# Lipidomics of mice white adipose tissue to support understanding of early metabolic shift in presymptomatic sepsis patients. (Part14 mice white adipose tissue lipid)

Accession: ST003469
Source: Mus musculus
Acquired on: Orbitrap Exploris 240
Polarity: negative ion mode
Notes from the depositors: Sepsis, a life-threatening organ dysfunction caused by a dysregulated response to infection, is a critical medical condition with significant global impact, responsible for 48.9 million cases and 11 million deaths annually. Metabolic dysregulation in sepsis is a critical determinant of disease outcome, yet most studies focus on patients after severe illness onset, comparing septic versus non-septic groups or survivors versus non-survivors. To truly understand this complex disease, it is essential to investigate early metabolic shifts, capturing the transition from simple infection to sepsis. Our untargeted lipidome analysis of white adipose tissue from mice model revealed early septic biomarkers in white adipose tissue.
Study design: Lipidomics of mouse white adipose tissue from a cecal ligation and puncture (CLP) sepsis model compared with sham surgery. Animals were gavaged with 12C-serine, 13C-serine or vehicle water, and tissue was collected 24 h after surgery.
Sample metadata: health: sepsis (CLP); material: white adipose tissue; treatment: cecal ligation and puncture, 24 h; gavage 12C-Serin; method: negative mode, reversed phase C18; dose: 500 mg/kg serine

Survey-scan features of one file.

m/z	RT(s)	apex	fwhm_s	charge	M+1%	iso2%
781.114	297	2.0e5	5	1	64	36
779.116	297	1.8e5	5	-	-	-
869.010	297	9.7e4	5	-	-	-
905.978	297	7.3e5	5	1	66	60
903.980	297	5.0e5	5	1	74	-
938.089	297	3.0e5	5	1	67	74
934.066	297	2.9e5	5	1	74	54
857.131	297	2.7e5	5	1	74	66
877.114	297	2.0e5	5	1	84	82
780.117	297	1.7e5	5	-	-	-
930.064	297	1.6e5	5	1	56	64
922.039	297	1.2e5	4	-	-	-
818.066	297	1.2e5	12	-	-	-
939.015	297	1.1e5	5	1	43	-
974.021	297	1.0e5	5	1	65	86
871.007	297	1.0e5	5	1	55	60
948.118	297	9.4e4	5	1	71	74
937.014	297	9.2e4	5	1	64	-
820.064	297	9.0e4	8	1	73	39
870.007	297	8.9e4	5	-	-	-
806.136	298	1.4e5	5	1	70	70
912.017	298	1.2e5	5	1	85	-
492.109	309	1.1e5	76	-	-	-
788.074	310	1.7e5	5	1	61	67
780.043	310	1.2e5	4	1	42	61
563.130	310	1.2e5	5	-	-	-
444.105	310	9.2e4	29	-	-	-
695.994	311	5.7e5	5	1	47	46
728.107	311	4.6e5	5	1	64	72
693.997	311	4.6e5	5	1	53	-
712.058	311	1.5e5	5	1	67	-
727.032	311	1.5e5	5	1	54	68
709.182	311	9.5e4	5	1	56	-
667.135	311	4.3e5	5	1	44	39
718.046	311	3.7e5	5	1	40	13
764.036	311	2.0e5	5	1	62	88
738.135	311	2.0e5	5	-	-	-
702.030	311	1.8e5	5	1	58	-
203.087	311	1.7e5	6	-	-	-
720.079	311	1.6e5	5	1	51	54
